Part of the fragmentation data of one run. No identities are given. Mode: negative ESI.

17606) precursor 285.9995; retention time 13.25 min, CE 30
over 25%:
59.014

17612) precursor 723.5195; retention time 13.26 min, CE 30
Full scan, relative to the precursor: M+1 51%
over 25%:
133.825; 221.172; 275.204; 279.234

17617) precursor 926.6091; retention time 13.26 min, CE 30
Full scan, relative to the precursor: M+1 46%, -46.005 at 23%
up to 5%:
226.131; 246.841; 277.823; 871.633
5 to 25%:
281.250
over 25%:
141.017

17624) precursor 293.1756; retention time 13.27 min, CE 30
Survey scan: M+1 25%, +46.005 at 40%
over 25%:
59.907; 155.965; 193.160; 226.188; 249.186; 293.178

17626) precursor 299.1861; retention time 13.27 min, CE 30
over 25%:
59.014; 87.009; 135.862; 199.963; 233.126; 299.188

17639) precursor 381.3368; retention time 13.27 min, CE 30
5 to 25%:
61.246; 69.010
over 25%:
381.337

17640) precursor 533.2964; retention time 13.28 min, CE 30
over 25%:
86.000; 97.066; 237.869; 276.017; 435.235

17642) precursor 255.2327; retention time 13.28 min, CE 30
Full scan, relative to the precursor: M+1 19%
up to 5%:
87.009
over 25%:
255.232

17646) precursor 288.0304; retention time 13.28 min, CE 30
up to 5%:
228.981; 229.989
5 to 25%:
185.963; 203.973; 227.973
over 25%:
59.014

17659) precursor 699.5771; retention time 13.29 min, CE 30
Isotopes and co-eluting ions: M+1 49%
5 to 25%:
221.905; 336.119
over 25%:
123.027; 253.219; 279.232; 280.237; 313.346

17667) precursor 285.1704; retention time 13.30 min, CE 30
over 25%:
59.014; 285.172

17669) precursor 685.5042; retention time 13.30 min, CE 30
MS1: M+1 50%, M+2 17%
over 25%:
97.037; 218.819; 408.196; 523.666; 565.273

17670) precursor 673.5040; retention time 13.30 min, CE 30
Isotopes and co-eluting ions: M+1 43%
over 25%:
105.951; 293.020; 376.839; 476.969; 645.181

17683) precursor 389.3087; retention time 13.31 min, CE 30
5 to 25%:
87.009; 98.012; 100.857
over 25%:
59.014

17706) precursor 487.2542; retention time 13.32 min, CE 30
over 25%:
59.014; 218.974; 290.970

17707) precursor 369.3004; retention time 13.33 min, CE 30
over 25%:
59.014; 112.892; 369.299

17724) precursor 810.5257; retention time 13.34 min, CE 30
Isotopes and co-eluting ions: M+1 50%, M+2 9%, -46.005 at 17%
up to 5%:
466.294; 607.652
5 to 25%:
253.218; 267.233; 279.269; 280.237; 281.249; 728.525
over 25%:
269.248; 279.233

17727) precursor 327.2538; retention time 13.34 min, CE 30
5 to 25%:
123.976; 134.031; 309.245
over 25%:
59.014; 327.256

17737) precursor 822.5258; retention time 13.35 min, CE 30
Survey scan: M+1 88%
5 to 25%:
188.995; 254.023; 256.193; 281.250; 283.264; 480.309; 740.528
over 25%:
277.218

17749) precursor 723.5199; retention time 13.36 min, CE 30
up to 5%:
140.012; 177.791; 231.213; 265.255; 466.334
5 to 25%:
275.201; 280.237; 444.289; 462.298
over 25%:
279.233

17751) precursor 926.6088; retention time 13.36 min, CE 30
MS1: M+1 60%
up to 5%:
110.027; 392.484
5 to 25%:
281.249
over 25%:
141.017

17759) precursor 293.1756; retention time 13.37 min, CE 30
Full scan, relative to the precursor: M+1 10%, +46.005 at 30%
over 25%:
59.014; 193.160; 249.186; 293.179

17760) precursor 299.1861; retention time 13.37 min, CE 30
5 to 25%:
100.063; 292.363
over 25%:
59.014; 87.009; 299.189

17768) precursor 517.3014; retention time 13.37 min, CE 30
over 25%:
59.014; 59.925; 99.045; 422.668; 468.880

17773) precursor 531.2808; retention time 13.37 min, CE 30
over 25%:
59.014; 81.230; 116.456; 117.484; 179.089; 187.885; 224.390; 244.554; 300.531

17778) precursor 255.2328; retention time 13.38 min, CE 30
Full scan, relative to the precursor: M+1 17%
up to 5%:
87.009
over 25%:
255.232

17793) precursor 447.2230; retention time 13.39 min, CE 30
over 25%:
59.014; 97.067; 97.105; 138.143

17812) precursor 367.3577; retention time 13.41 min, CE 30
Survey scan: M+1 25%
up to 5%:
367.237; 367.454
over 25%:
367.358

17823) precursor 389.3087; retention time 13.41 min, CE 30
up to 5%:
156.843
5 to 25%:
87.009; 283.152
over 25%:
59.014

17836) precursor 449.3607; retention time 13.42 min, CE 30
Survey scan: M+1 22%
5 to 25%:
59.014; 59.887; 97.862; 139.922; 449.361
over 25%:
367.358

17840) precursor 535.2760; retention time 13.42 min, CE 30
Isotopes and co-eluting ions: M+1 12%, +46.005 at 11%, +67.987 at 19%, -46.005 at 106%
over 25%:
59.014; 86.963; 99.045; 123.850; 157.864; 195.029

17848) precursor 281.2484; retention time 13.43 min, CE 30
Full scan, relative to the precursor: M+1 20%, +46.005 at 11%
up to 5%:
182.887
over 25%:
281.249

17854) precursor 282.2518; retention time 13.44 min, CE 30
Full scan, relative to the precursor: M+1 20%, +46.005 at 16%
5 to 25%:
53.903; 83.873; 156.880
over 25%:
282.253

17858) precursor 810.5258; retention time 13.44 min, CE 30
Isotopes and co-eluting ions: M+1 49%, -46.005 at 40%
5 to 25%:
89.971; 127.895; 269.249; 281.250
over 25%:
265.217; 279.233; 283.264; 305.250; 728.525

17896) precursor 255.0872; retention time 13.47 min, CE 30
over 25%:
87.009

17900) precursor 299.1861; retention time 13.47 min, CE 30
over 25%:
59.014; 87.009; 190.053; 196.814; 217.003; 299.189

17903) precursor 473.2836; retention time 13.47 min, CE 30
5 to 25%:
62.979; 87.009
over 25%:
59.014; 473.283

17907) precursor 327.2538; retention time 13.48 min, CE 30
5 to 25%:
109.066; 252.733; 309.243
over 25%:
59.014; 327.256

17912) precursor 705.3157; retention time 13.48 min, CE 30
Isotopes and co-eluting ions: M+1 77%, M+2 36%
5 to 25%:
76.088; 81.114
over 25%:
460.082; 561.205; 562.202; 629.265; 645.299

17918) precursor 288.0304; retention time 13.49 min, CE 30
up to 5%:
185.962; 228.981
5 to 25%:
203.973; 227.974
over 25%:
59.014

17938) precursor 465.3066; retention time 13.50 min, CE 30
5 to 25%:
127.204; 137.210
over 25%:
59.014; 405.285

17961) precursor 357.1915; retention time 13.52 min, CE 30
over 25%:
59.014; 64.920; 73.030; 87.009; 143.071; 357.194

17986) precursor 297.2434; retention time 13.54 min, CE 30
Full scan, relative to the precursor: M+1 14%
5 to 25%:
215.093
over 25%:
297.243

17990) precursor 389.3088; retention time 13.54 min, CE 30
up to 5%:
59.069
5 to 25%:
57.035
over 25%:
59.014

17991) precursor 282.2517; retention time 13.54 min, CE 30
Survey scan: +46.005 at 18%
5 to 25%:
81.636; 85.734; 97.323; 179.776
over 25%:
282.252

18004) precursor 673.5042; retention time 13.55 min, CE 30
5 to 25%:
100.110; 199.993; 448.975; 521.544; 557.864; 573.241
over 25%:
225.185

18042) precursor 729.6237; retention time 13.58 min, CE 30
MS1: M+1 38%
5 to 25%:
100.934; 254.223; 266.221; 280.238
over 25%:
265.219; 267.233; 268.236; 279.234; 281.249; 282.251

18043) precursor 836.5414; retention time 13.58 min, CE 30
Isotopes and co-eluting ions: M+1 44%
up to 5%:
306.253; 307.265; 447.288; 755.553
5 to 25%:
270.253; 311.294; 466.298; 754.542
over 25%:
269.248; 305.249

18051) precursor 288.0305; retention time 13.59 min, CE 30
up to 5%:
101.853; 174.855; 185.964; 228.981
5 to 25%:
203.973; 227.972
over 25%:
59.014

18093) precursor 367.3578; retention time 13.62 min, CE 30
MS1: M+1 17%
5 to 25%:
61.873; 74.121; 88.637; 108.788; 110.400; 136.104; 176.739
over 25%:
367.361

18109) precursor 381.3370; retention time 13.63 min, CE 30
over 25%:
70.012; 89.081; 96.898; 123.946; 126.993

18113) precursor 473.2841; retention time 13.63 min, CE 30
5 to 25%:
59.014; 60.911; 87.009; 134.884; 143.071; 200.939
over 25%:
473.282

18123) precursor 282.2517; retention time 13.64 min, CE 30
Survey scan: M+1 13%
5 to 25%:
55.510; 55.553; 60.304; 96.901; 107.384; 254.611
over 25%:
282.252

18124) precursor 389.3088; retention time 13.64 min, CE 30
up to 5%:
51.112; 52.113; 67.143; 68.710; 86.745; 116.199
5 to 25%:
80.173; 171.106
over 25%:
59.014

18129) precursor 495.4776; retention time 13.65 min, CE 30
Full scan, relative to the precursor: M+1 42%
5 to 25%:
65.012; 73.611; 110.190; 216.299
over 25%:
495.482

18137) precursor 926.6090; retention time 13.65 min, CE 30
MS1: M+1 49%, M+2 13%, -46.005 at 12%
5 to 25%:
110.036; 210.762; 295.820; 305.250; 356.874
over 25%:
141.017

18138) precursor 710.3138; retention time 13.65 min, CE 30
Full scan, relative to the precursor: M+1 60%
over 25%:
96.619; 116.182; 150.053

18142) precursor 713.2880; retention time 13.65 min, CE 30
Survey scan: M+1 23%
over 25%:
196.979; 277.218; 337.023; 452.315; 517.287

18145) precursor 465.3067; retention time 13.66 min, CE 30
5 to 25%:
71.527
over 25%:
59.014; 71.532; 270.420; 304.894

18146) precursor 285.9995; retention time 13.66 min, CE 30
5 to 25%:
236.243
over 25%:
59.014

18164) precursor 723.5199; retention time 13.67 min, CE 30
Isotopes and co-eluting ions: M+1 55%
over 25%:
85.094; 206.234; 440.975; 454.228; 477.466

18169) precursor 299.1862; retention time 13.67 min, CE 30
over 25%:
57.034; 59.014; 87.009; 100.954; 299.190

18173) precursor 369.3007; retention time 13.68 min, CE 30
over 25%:
59.014; 84.904; 250.219; 369.298

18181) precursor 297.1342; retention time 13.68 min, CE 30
over 25%:
215.091; 297.134

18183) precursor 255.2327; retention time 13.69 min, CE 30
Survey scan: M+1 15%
up to 5%:
87.009
over 25%:
255.232

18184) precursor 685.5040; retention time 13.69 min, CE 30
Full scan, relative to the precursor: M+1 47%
over 25%:
107.976; 151.128; 164.137; 189.816; 194.075; 224.745

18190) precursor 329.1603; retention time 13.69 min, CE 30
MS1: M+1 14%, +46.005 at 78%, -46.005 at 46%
5 to 25%:
83.889; 309.235
over 25%:
59.014; 143.072; 329.158

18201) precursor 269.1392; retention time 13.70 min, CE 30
over 25%:
72.993; 269.142

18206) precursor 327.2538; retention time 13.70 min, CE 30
5 to 25%:
65.050; 71.924; 119.991; 122.857; 167.835; 198.787
over 25%:
59.014; 327.257

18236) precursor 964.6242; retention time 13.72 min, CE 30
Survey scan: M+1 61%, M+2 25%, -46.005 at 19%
up to 5%:
132.489; 164.662; 175.627
5 to 25%:
808.578
over 25%:
141.017

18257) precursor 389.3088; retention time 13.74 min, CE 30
up to 5%:
160.076
5 to 25%:
87.009; 369.283
over 25%:
59.014

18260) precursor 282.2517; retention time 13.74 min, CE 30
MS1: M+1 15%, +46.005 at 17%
5 to 25%:
155.163; 193.065; 202.161
over 25%:
282.252

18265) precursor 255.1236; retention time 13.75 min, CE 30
over 25%:
232.741; 255.123

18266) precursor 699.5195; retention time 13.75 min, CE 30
up to 5%:
233.238; 280.237; 316.156; 391.101; 417.235; 665.523
5 to 25%:
279.269; 438.296
over 25%:
279.233

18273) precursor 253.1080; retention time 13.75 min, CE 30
5 to 25%:
51.642; 83.248; 85.458; 93.185; 95.835; 99.221; 154.666; 156.322
over 25%:
209.155

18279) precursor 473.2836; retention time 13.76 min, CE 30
5 to 25%:
59.014; 87.009; 99.045
over 25%:
473.281

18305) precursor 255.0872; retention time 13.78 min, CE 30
over 25%:
148.041

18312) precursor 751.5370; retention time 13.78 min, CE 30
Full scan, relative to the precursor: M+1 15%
5 to 25%:
304.228; 448.313; 465.323; 466.323; 467.325; 751.536
over 25%:
258.231; 301.216; 302.221; 303.224

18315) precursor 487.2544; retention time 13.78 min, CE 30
over 25%:
59.014; 69.822; 87.009; 107.315; 120.998; 174.612; 199.367

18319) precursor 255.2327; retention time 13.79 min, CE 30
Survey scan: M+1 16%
up to 5%:
87.009
over 25%:
255.232

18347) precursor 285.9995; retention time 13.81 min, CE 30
over 25%:
59.014; 167.202

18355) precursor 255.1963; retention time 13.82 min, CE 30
5 to 25%:
87.009
over 25%:
255.197

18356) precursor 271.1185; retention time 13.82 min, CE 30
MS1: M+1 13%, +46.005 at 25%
5 to 25%:
227.130
over 25%:
87.009; 97.067; 271.121

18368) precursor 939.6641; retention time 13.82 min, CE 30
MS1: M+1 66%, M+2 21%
up to 5%:
125.369; 154.027; 181.223
5 to 25%:
104.408
over 25%:
939.664

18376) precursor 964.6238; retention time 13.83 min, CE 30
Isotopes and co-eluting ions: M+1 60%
5 to 25%:
914.068; 937.633
over 25%:
141.017

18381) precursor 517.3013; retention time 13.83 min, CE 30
over 25%:
59.014; 63.889; 99.045; 382.346

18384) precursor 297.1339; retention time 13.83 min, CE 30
over 25%:
97.065

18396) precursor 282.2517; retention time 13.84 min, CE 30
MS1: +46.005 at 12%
5 to 25%:
57.050; 108.924; 132.169
over 25%:
282.252

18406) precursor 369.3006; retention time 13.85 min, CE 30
5 to 25%:
68.055; 74.945; 113.062; 276.182; 343.678
over 25%:
59.014; 369.305

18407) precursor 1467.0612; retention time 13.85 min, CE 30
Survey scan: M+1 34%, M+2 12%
5 to 25%:
257.227; 302.220; 464.315; 716.522; 717.531; 748.534
over 25%:
255.234; 281.249; 301.217; 749.534

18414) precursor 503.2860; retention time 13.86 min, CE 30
5 to 25%:
70.000
over 25%:
57.035; 59.014; 186.032

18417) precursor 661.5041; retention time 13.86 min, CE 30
5 to 25%:
95.300; 241.216; 272.481; 503.890
over 25%:
213.186

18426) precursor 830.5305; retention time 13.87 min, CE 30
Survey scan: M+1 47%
5 to 25%:
257.228; 267.233; 281.249; 301.256; 440.667; 446.305; 464.314; 797.668
over 25%:
301.217; 748.532

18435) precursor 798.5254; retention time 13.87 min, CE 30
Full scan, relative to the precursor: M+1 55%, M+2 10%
up to 5%:
282.252
5 to 25%:
140.012; 241.220; 269.249; 279.231; 295.265
over 25%:
255.233; 267.233; 281.249; 716.527

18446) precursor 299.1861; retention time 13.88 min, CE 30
over 25%:
59.014; 87.009; 245.120; 246.777; 299.188

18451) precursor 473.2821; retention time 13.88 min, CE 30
5 to 25%:
59.014; 87.009; 119.978
over 25%:
473.283

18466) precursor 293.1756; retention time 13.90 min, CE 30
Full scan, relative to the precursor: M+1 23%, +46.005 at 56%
over 25%:
136.109; 193.160; 249.188; 278.236; 293.179

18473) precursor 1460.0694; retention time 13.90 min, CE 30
up to 5%:
268.238
5 to 25%:
255.234; 267.233; 269.250; 716.525; 717.527; 742.536; 743.546
over 25%:
281.248; 282.252

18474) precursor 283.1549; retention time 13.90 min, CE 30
over 25%:
99.046

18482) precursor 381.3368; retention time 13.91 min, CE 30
5 to 25%:
194.811; 334.843; 337.373
over 25%:
381.339

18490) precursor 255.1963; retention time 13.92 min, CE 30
up to 5%:
87.008
over 25%:
255.197

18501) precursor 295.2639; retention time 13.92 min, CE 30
5 to 25%:
60.671; 123.398; 196.764
over 25%:
295.262

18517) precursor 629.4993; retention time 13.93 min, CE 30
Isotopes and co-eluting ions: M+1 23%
over 25%:
79.136; 168.197; 225.898; 398.496

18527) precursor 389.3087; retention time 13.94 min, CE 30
up to 5%:
87.009; 99.045; 236.803
over 25%:
59.014

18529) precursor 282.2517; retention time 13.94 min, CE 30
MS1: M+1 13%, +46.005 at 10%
5 to 25%:
51.941; 63.288; 64.871; 75.590
over 25%:
282.252

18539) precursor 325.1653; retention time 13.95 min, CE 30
over 25%:
325.239; 325.314; 355.551; 693.472; 994.298

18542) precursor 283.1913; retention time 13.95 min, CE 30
up to 5%:
283.193
over 25%:
283.264

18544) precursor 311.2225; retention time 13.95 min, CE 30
over 25%:
223.207; 311.222

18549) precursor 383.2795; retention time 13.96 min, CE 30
over 25%:
50.008; 59.014; 133.961; 213.195; 383.283

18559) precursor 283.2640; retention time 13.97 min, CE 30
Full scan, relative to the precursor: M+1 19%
up to 5%:
83.050
over 25%:
283.264

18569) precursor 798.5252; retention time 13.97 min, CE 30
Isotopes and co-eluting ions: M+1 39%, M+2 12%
up to 5%:
282.253
5 to 25%:
255.234; 268.236; 269.248; 281.285; 295.265; 466.295
over 25%:
267.233; 281.248; 716.521

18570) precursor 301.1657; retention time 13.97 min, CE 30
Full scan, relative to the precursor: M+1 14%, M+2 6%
5 to 25%:
59.014; 271.933; 292.904
over 25%:
217.072; 218.074; 286.136; 301.167

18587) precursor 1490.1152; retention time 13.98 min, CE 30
5 to 25%:
255.234; 282.251; 742.549; 744.866; 1211.804; 1412.632
over 25%:
267.233; 269.248; 281.249; 716.522

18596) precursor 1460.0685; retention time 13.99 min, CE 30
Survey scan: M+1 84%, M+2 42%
5 to 25%:
255.234; 268.236; 269.251; 282.254; 716.529; 717.525; 742.546; 743.545
over 25%:
267.233; 281.249

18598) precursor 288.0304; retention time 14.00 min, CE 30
up to 5%:
129.018; 185.964; 228.983
5 to 25%:
203.973; 227.973
over 25%:
59.014

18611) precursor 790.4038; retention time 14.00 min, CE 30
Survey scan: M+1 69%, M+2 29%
over 25%:
118.890; 134.108; 235.777; 298.302; 369.192; 378.884; 510.200; 551.706; 722.794; 776.854

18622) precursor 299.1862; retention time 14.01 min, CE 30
5 to 25%:
64.073; 77.871; 111.045
over 25%:
59.014; 87.009; 113.060; 299.189

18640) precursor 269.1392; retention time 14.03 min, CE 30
5 to 25%:
268.235; 269.175
over 25%:
269.213; 269.249

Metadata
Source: Caenorhabditis elegans
Acquired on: Thermo Orbitrap ID-X Tribrid
Run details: medium: NGM plates with OP50, 51 mM NaCl; time: day 1 adult; genotype: osm-8(dr170) ptr-23(dr180) double mutant; method: negative mode lipidomics, C18; material: whole worms (day 1 adults); sample source: C.Elegans tissue
Project: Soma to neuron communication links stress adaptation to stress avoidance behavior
